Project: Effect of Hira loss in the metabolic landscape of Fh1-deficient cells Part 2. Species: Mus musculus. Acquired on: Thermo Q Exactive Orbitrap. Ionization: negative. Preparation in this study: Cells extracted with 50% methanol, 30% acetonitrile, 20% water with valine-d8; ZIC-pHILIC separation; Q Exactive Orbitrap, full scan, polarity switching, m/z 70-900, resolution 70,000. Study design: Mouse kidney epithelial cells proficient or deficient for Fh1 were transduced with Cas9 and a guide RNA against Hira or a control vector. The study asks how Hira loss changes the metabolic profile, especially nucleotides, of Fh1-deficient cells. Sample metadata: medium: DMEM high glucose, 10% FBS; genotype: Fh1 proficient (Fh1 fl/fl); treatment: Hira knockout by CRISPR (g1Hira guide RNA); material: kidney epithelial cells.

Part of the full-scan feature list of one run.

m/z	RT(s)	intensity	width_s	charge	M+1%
73.030	930	6.9e5	19	-	-
78.959	931	2.4e5	8	-	-
112.937	932	3.0e5	8	-	-
98.025	935	7.1e5	30	-	-
152.986	935	7.5e4	8	-	-
94.993	936	2.8e5	33	-	-
140.072	937	1.5e5	136	-	-
78.959	940	2.3e5	8	-	-
391.041	940	1.5e5	16	-	-
235.079	940	1.4e5	13	-	-
178.060	940	8.5e4	13	-	-
369.059	940	7.7e4	14	-	-
174.102	940	7.6e4	14	-	-
445.193	940	7.1e4	10	-	-
131.083	941	4.9e5	13	1	7
271.082	941	3.2e5	14	-	-
413.023	941	9.3e4	18	-	-
467.176	941	7.6e4	9	-	-
347.216	941	6.7e4	10	-	-
195.086	942	3.9e5	15	1	7
293.064	942	3.4e5	14	-	-
315.046	942	1.5e5	16	-	-
369.198	942	1.2e5	9	-	-
384.193	942	8.1e4	13	-	-
89.025	944	8.4e5	9	-	-
117.019	944	6.5e5	47	-	-
172.958	944	9.5e4	27	-	-
73.030	946	6.8e5	18	-	-
75.009	947	2.7e5	24	-	-
78.959	950	2.3e5	5	-	-
78.959	954	2.4e5	6	-	-
84.009	956	5.6e5	9	-	-
85.030	958	4.9e5	29	-	-
129.056	958	3.9e5	71	-	-
286.013	958	1.4e5	155	-	-
117.019	959	6.2e5	15	-	-
88.040	960	2.1e5	117	-	-
84.009	963	5.2e5	6	-	-
75.009	963	2.5e5	41	-	-
184.061	964	8.1e4	128	-	-
93.001	965	2.5e5	178	-	-
89.025	966	8.9e5	39	-	-
98.025	966	6.7e5	11	-	-
87.009	966	4.2e5	22	-	-
80.965	966	2.5e5	60	-	-
78.959	966	2.3e5	34	-	-
167.058	966	1.2e5	170	-	-
156.067	968	1.1e5	172	-	-
73.030	972	6.6e5	10	-	-
260.892	972	1.6e5	117	-	-
78.919	973	1.6e5	38	-	-
98.025	974	6.6e5	8	-	-
176.942	975	1.0e5	116	-	-
106.041	977	7.5e4	13	-	-
286.138	979	6.6e4	167	-	-
84.009	982	5.6e5	10	-	-
136.950	982	9.2e4	90	-	-
87.009	983	4.4e5	38	-	-
98.025	984	6.6e5	13	-	-
192.920	987	9.1e4	138	-	-
85.030	988	4.6e5	22	1	7
80.917	988	1.9e5	124	-	-
100.986	991	3.8e5	98	-	-
78.919	995	1.7e5	84	-	-
84.009	996	5.5e5	18	-	-
285.135	996	3.5e5	168	-	-
78.959	996	1.9e5	19	-	-
156.949	996	9.1e4	138	-	-
98.025	998	6.8e5	19	-	-
85.030	998	4.8e5	18	-	-
129.056	998	3.6e5	68	-	-
164.035	1001	1.9e5	168	-	-
73.030	1002	6.2e5	8	-	-
142.917	1006	1.4e5	118	-	-
307.995	1006	8.6e4	115	-	-
74.994	1007	8.8e4	144	-	-
89.025	1009	9.1e5	32	-	-
116.929	1009	7.0e5	11	-	-
110.025	1009	1.2e5	180	-	-
161.046	1010	3.1e5	128	-	-
80.965	1011	2.5e5	61	-	-
138.020	1012	9.0e5	110	-	-
104.035	1012	7.3e4	168	-	-
98.025	1014	6.8e5	12	-	-
75.009	1018	2.6e5	42	-	-
85.030	1019	4.2e5	9	-	-
156.943	1019	1.2e5	124	-	-
73.030	1023	6.3e5	10	-	-
117.019	1023	6.3e5	109	-	-
143.916	1024	5.7e5	8	-	-
99.926	1024	3.3e5	5	-	-
105.936	1024	1.4e5	11	-	-
116.929	1028	6.9e5	14	-	-
98.025	1029	7.0e5	27	-	-
95.980	1029	7.4e4	169	-	-
73.030	1030	6.5e5	14	-	-
140.919	1030	1.4e5	118	-	-
127.015	1032	2.5e5	66	-	-
300.885	1032	9.3e4	110	-	-
90.971	1033	2.6e5	168	-	-
89.025	1037	8.5e5	22	-	-
94.993	1037	5.2e5	108	-	-
250.037	1037	7.3e4	116	-	-
78.959	1038	1.4e5	5	-	-
239.140	1039	4.1e5	168	-	-
103.015	1042	1.0e5	174	-	-
75.009	1043	2.4e5	9	-	-
158.082	1043	9.0e4	170	-	-
121.051	1043	7.4e4	80	-	-
116.929	1048	8.7e5	29	-	-
73.030	1048	6.4e5	25	-	-
143.916	1048	4.0e5	5	-	-
140.966	1048	7.1e4	112	-	-
219.167	1051	9.7e4	89	-	-
131.071	1053	7.4e4	170	-	-
98.025	1055	6.6e5	17	-	-
94.993	1055	5.5e5	20	-	-
75.009	1055	2.3e5	9	-	-
111.020	1055	1.5e5	111	-	-
120.972	1055	1.4e5	93	-	-
169.098	1056	5.0e5	163	-	-
158.944	1056	2.8e5	120	-	-
180.958	1056	9.3e4	65	-	-
85.030	1057	4.4e5	15	-	-
222.915	1058	9.1e4	51	-	-
224.916	1060	3.4e5	85	-	-
146.966	1060	1.5e5	9	-	-
246.930	1060	9.2e4	44	-	-
146.013	1060	9.1e4	172	-	-
264.909	1061	2.8e5	19	-	-
436.845	1061	2.3e5	6	-	-
330.881	1061	2.0e5	11	-	-
312.012	1061	9.3e4	38	-	-
112.999	1061	9.3e4	169	-	-
377.983	1061	8.0e4	10	-	-
304.901	1061	7.1e4	8	-	-
370.873	1062	2.7e5	8	-	-
376.865	1062	2.2e5	5	-	-
670.756	1062	1.3e5	5	-	-
564.791	1062	1.1e5	5	-	-
323.883	1062	8.1e4	5	-	-
140.978	1063	3.6e5	8	-	-
396.862	1063	1.2e5	5	-	-
588.795	1063	1.1e5	5	-	-
101.981	1063	8.7e4	9	-	-
89.025	1065	8.5e5	83	-	-
96.988	1065	3.0e5	4	-	-
206.047	1066	1.3e5	6	-	-
219.165	1066	1.0e5	179	-	-
127.040	1066	9.8e4	174	-	-
272.019	1066	6.7e4	4	-	-
87.009	1067	4.2e5	46	-	-
200.958	1067	1.4e5	10	-	-
129.056	1068	3.8e5	11	-	-
109.041	1068	1.7e5	14	-	-
75.009	1070	2.6e5	21	-	-
122.973	1070	2.6e5	7	-	-
162.966	1071	5.6e5	19	-	-
115.001	1071	2.0e5	4	-	-
436.844	1071	2.0e5	7	-	-
100.979	1071	1.9e5	16	-	-
122.961	1071	1.2e5	7	-	-
162.935	1071	7.1e4	6	-	-
749.763	1072	5.2e5	5	-	-
303.909	1072	4.1e5	4	-	-
674.797	1072	4.1e5	12	-	-
537.833	1072	4.0e5	12	-	-
162.949	1072	3.4e5	12	-	-
376.866	1072	3.1e5	5	-	-
151.958	1072	2.3e5	10	-	-
250.940	1073	8.9e5	16	-	-
297.915	1073	6.0e5	14	-	-
168.973	1073	5.2e5	15	-	-
462.869	1073	4.9e5	14	-	-
495.842	1073	4.7e5	6	-	-
485.854	1073	4.7e5	15	-	-
82.974	1073	4.4e5	11	-	-
352.863	1073	3.8e5	12	-	-
825.227	1073	3.7e5	11	-	-
165.973	1073	3.5e5	4	-	-
199.955	1073	3.4e5	11	-	-
813.736	1073	3.2e5	10	-	-
454.353	1073	2.7e5	12	-	-
370.873	1073	2.6e5	11	-	-
163.017	1073	2.2e5	7	-	-
82.973	1073	2.1e5	9	-	-
895.370	1073	1.4e5	11	-	-
162.903	1073	1.0e5	17	-	-
473.860	1073	1.0e5	9	-	-
182.989	1075	9.4e5	19	-	-
295.406	1075	7.8e5	14	-	-
666.281	1075	7.1e5	11	-	-
696.781	1075	7.0e5	11	-	-
388.888	1075	6.7e5	9	-	-
613.299	1075	6.6e5	12	-	-
191.950	1075	5.5e5	9	-	-
294.887	1075	5.1e5	14	-	-
633.295	1075	5.0e5	7	2	77
772.246	1075	5.0e5	12	-	-
180.926	1075	4.9e5	17	-	-
